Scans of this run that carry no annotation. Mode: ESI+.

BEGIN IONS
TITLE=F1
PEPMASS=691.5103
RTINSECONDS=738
691.510 100
689.495 26
579.385 17
580.389 12
577.378 8
467.262 4
581.397 4
468.273 3
578.375 3
421.258 3
346.232 3
579.452 2
689.595 2
465.250 2
END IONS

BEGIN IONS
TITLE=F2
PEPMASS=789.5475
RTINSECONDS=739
789.549 100
279.088 32
729.528 17
617.403 13
297.097 12
786.588 11
730.531 11
677.426 8
505.277 7
207.102 7
787.585 6
678.426 6
235.099 6
280.091 5
233.081 5
261.075 5
618.406 4
298.101 3
251.093 3
506.286 3
353.157 3
674.464 3
731.537 2
673.463 2
143.085 2
243.069 2
565.295 2
217.087 2
END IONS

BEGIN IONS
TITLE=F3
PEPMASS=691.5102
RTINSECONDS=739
691.513 100
689.500 41
579.386 24
580.387 11
577.371 7
465.255 6
467.264 6
688.676 5
633.484 4
469.276 3
581.403 3
579.497 3
521.310 3
END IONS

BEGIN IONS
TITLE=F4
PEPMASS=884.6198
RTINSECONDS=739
884.623 100
712.483 11
772.490 10
374.163 10
328.154 9
824.607 8
825.607 7
826.608 6
375.162 5
600.355 5
773.528 4
224.095 4
254.165 4
582.226 4
355.066 4
291.218 4
282.155 4
118.120 4
302.169 3
448.232 3
356.151 3
881.950 3
318.177 3
123.092 3
317.175 2
445.267 2
END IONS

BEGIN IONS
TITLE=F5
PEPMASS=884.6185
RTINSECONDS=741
884.623 100
374.162 12
712.471 9
825.605 7
824.607 6
302.176 6
122.094 5
392.178 5
826.595 4
773.501 4
328.154 4
330.173 4
329.156 3
375.156 3
629.376 3
772.497 3
600.350 3
310.148 3
774.507 3
300.162 3
501.317 3
629.413 3
357.158 3
713.487 3
346.163 3
217.113 3
265.169 3
356.152 3
END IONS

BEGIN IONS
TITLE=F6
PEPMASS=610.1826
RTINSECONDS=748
355.070 100
610.182 72
221.082 38
285.010 37
357.069 32
356.067 28
266.998 24
281.052 23
149.047 22
299.060 22
147.065 20
400.989 19
239.095 17
416.041 17
287.004 16
415.036 13
418.996 13
282.062 11
301.068 11
326.969 11
371.103 11
300.063 10
402.983 10
223.082 10
222.081 10
112.049 9
226.046 9
159.190 9
END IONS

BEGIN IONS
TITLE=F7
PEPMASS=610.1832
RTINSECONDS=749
610.184 100
355.072 95
299.061 43
356.071 41
239.097 32
285.011 30
267.001 27
357.068 22
281.052 21
221.084 20
149.045 20
240.096 16
400.987 16
167.055 14
418.993 14
286.011 13
147.067 12
401.983 11
371.102 11
300.063 11
225.042 10
415.040 9
282.051 9
344.976 9
222.088 8
578.125 8
419.998 8
301.061 7
END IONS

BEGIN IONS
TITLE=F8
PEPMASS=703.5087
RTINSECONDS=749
703.509 100
591.385 20
701.565 15
592.395 14
479.260 13
701.675 6
239.074 6
190.122 6
481.293 6
700.558 5
184.086 4
701.340 4
480.259 4
645.524 4
END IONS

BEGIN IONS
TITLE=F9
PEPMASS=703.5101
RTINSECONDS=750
703.514 100
591.389 33
479.263 17
592.393 12
367.137 7
237.080 5
480.267 4
701.565 4
593.386 3
461.251 3
239.076 3
647.448 3
359.034 2
279.195 2
285.020 2
517.300 2
701.209 2
349.142 2
701.406 2
518.312 2
535.321 1
480.187 1
663.536 1
END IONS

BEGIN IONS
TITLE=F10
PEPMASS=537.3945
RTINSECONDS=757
537.396 100
537.283 2
END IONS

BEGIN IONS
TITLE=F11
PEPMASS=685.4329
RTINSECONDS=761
685.436 100
434.853 6
END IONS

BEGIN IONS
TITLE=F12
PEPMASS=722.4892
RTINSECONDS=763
685.434 100
663.454 59
495.266 44
664.455 28
686.436 26
551.329 19
439.203 14
496.268 13
552.332 7
607.391 6
665.459 4
END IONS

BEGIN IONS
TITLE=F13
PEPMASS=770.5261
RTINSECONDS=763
108.080 100
109.075 38
663.444 20
495.263 17
727.366 9
728.393 8
726.387 7
551.322 7
93.062 7
725.368 6
51.967 6
770.522 6
607.378 4
664.460 4
END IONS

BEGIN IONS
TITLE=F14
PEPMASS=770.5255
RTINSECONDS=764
108.081 100
109.080 17
663.465 11
725.365 11
537.401 9
728.379 9
551.314 9
664.446 8
727.375 8
767.424 8
726.387 6
495.269 6
768.482 5
END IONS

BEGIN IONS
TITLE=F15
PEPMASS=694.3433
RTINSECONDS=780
653.315 100
655.313 63
654.317 38
656.317 18
639.283 9
640.283 8
657.325 7
575.363 7
692.479 6
559.229 6
638.272 6
564.311 6
597.264 6
654.944 5
637.297 5
END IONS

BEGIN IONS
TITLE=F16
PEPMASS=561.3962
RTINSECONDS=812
561.393 100
559.427 20
END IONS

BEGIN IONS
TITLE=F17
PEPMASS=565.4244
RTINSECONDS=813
565.426 100
282.282 9
310.310 4
281.297 3
309.317 3
END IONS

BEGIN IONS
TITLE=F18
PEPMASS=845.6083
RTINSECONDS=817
845.611 100
279.082 15
842.658 15
673.479 13
207.103 13
843.657 13
785.590 13
733.487 11
734.501 10
297.099 7
280.089 6
786.601 6
189.086 6
279.157 5
675.482 5
842.748 4
233.082 4
562.372 4
261.077 4
252.097 4
235.106 4
END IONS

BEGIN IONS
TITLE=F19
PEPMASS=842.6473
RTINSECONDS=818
733.488 100
561.337 97
297.097 94
673.460 87
279.088 86
786.598 82
785.590 68
840.646 62
842.647 62
236.111 45
734.476 43
621.354 43
323.319 42
730.505 42
822.077 41
182.197 41
143.084 40
161.102 39
674.476 38
732.537 34
262.075 33
261.078 30
235.098 28
731.526 26
207.104 25
END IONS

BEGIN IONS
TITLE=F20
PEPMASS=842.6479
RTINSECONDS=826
279.086 100
207.098 35
734.485 34
785.588 33
673.456 28
297.095 27
280.083 19
733.481 17
840.548 17
235.103 16
616.375 15
842.650 15
261.075 15
674.472 14
561.350 11
252.090 10
END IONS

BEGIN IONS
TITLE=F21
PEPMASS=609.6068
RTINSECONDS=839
609.609 100
344.327 9
359.340 8
607.632 6
607.506 4
606.426 4
525.519 4
END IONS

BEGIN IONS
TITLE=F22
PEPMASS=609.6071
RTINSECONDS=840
609.608 100
344.317 9
359.332 7
106.070 5
END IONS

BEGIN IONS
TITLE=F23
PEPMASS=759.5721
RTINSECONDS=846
759.575 100
647.451 31
648.458 14
535.320 14
757.618 7
422.962 7
184.071 6
380.229 6
463.331 6
757.521 5
692.618 4
649.456 4
537.340 4
END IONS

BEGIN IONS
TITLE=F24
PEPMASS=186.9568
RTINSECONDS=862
163.018 100
145.008 56
181.031 23
121.008 19
146.018 19
102.995 18
145.927 11
164.029 9
101.018 8
126.974 8
165.958 7
182.043 7
159.964 7
172.974 7
114.956 6
128.942 6
116.984 6
163.940 6
139.017 5
172.017 5
117.933 5
136.955 5
143.955 5
148.016 5
98.976 5
144.025 5
119.028 5
END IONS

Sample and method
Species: Tunicata
Mass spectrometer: Bruker Maxis qTOF
Preparation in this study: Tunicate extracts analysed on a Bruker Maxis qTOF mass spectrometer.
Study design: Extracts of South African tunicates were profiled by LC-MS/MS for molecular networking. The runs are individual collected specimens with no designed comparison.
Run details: material: tunicate extract; method: Bruker Maxis qTOF; setting: South Africa marine collection
Title: South African Tunicate Collection
Keywords: Tunicates
MassIVE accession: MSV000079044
